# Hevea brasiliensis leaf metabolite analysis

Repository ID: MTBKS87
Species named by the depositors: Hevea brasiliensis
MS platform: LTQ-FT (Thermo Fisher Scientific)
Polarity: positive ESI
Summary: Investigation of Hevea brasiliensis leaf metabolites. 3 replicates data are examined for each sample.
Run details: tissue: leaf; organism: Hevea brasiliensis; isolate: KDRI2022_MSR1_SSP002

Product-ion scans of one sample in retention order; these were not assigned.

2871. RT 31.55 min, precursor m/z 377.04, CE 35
308.01(3086) 309.00(9999)

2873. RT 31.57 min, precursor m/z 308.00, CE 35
175.02(821) 202.06(2624) 208.13(765) 209.12(950) 244.06(8793) 245.15(1162) 265.92(5317) 279.97(9999)

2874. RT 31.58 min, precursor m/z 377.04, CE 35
308.01(2937) 308.99(9999)

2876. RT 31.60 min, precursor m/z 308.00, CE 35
175.00(871) 201.97(2783) 208.09(729) 209.17(1020) 244.06(8730) 245.05(1149) 265.94(5336) 280.01(9999)

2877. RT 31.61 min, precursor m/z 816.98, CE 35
242.06(676) 244.01(406) 344.00(900) 346.07(1715) 348.05(675) 437.98(2778) 438.94(874) 439.96(9999) 440.97(1258) 442.07(4963) 456.84(648) 457.64(1260) 459.63(543) 531.91(456) 534.00(1511) 534.98(428) 536.01(707) 591.26(490) 619.08(575) 621.08(411) 655.26(1050)

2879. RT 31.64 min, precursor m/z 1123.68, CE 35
994.59(739) 1065.61(9999) 1105.62(2461)

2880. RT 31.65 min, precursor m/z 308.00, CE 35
175.00(857) 201.97(2800) 208.09(737) 209.20(959) 244.05(9130) 245.05(1123) 265.93(5419) 280.07(9999)

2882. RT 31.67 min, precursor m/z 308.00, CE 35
175.02(933) 202.00(2866) 208.14(741) 209.18(948) 244.05(8959) 245.07(1311) 265.92(5361) 280.02(9999)

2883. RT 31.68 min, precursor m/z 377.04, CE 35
308.02(2998) 309.01(9999)

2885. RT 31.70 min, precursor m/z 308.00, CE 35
175.00(819) 201.98(2839) 208.07(795) 209.10(850) 244.08(8583) 245.08(1121) 265.91(5244) 280.03(9999)

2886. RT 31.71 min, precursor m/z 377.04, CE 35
308.12(3855) 309.04(9999)

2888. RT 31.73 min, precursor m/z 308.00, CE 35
175.00(897) 201.95(2773) 208.09(762) 209.18(914) 244.08(9037) 245.08(1282) 265.92(5371) 280.01(9999)

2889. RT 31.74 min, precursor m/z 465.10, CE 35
303.08(9999)

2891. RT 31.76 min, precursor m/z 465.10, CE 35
303.10(9999)

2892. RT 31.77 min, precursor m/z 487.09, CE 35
185.03(2430) 325.11(9999)

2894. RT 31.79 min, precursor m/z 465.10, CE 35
303.09(9999)

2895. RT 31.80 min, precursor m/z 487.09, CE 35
185.13(2403) 325.03(9999)

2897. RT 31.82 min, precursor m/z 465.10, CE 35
303.10(9999)

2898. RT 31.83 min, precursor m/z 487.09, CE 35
185.00(2546) 325.03(9999)

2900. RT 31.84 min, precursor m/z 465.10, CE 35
303.09(9999)

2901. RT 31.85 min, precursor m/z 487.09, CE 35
185.06(2369) 325.07(9999)

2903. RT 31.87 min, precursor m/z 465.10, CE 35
303.08(9999)

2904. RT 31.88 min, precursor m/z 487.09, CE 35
185.10(2435) 325.03(9999)

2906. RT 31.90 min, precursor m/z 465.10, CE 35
303.11(9999)

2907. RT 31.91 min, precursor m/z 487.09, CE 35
185.07(2452) 325.04(9999)

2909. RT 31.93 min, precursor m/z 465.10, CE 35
303.09(9999)

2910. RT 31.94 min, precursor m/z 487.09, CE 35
185.06(2607) 325.02(9999)

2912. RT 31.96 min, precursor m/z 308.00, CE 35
175.07(872) 201.98(2903) 208.11(779) 209.10(935) 244.07(8964) 245.13(1340) 265.97(5136) 280.01(9999)

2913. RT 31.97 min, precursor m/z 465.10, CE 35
303.05(9999)

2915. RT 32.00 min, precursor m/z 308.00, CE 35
175.07(872) 201.96(2812) 208.09(804) 209.19(1049) 244.08(8500) 245.16(1189) 266.03(5380) 280.02(9999)

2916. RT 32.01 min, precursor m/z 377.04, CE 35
308.00(3012) 309.01(9999)

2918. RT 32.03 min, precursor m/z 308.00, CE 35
175.09(851) 202.01(3034) 208.12(801) 209.18(908) 244.05(8949) 245.13(1330) 265.95(5541) 280.01(9999)

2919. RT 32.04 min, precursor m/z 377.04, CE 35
308.01(3249) 308.98(9999)

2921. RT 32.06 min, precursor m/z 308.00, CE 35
174.98(950) 202.01(3069) 208.09(839) 209.08(961) 244.05(9389) 245.15(1295) 265.95(5195) 280.07(9999)

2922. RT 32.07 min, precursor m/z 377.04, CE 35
307.99(2942) 308.99(9999)

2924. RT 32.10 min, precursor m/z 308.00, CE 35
175.03(805) 202.05(3025) 208.08(810) 209.12(787) 244.06(9057) 245.06(1335) 265.95(5180) 280.03(9999)

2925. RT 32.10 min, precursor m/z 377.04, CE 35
308.03(3559) 309.05(9999)

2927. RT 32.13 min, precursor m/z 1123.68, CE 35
994.59(694) 1065.62(9999) 1105.67(2477)

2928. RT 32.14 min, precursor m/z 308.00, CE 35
175.11(896) 202.05(3012) 208.12(813) 209.12(876) 244.09(9106) 245.06(1337) 265.97(5302) 280.00(9999)

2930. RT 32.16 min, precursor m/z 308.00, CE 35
175.01(847) 201.99(2785) 208.07(799) 209.10(871) 244.06(8861) 245.06(1227) 265.96(5537) 280.00(9999)

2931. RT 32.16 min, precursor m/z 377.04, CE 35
307.99(3005) 308.98(9999)

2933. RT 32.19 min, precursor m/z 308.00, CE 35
175.08(854) 180.14(415) 201.96(2727) 208.08(669) 209.09(816) 244.09(8617) 245.06(1293) 265.95(5185) 280.02(9999)

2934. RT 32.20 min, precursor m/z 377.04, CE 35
308.01(2810) 308.98(9999)

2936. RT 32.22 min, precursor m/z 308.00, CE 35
175.05(902) 202.01(2734) 208.07(827) 209.18(890) 244.05(8505) 245.05(1266) 265.95(5161) 279.98(9999)

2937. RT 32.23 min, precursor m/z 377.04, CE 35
307.98(3027) 308.99(9999)

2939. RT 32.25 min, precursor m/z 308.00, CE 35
175.05(840) 201.96(3115) 208.09(820) 209.09(914) 244.06(8896) 245.15(1167) 265.96(5561) 280.00(9999)

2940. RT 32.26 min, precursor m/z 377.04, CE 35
308.04(3215) 309.01(9999)

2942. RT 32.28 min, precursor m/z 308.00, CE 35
174.98(787) 202.07(2834) 208.10(704) 209.15(876) 244.04(8881) 245.13(1224) 265.93(5346) 280.00(9999)

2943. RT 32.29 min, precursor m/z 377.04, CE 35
307.98(2802) 308.98(9999)

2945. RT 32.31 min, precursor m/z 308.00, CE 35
175.00(799) 202.01(2912) 208.11(707) 209.14(885) 244.04(8769) 245.05(1332) 265.96(5268) 280.01(9999)

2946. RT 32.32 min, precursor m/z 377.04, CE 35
307.96(3178) 308.96(9999)
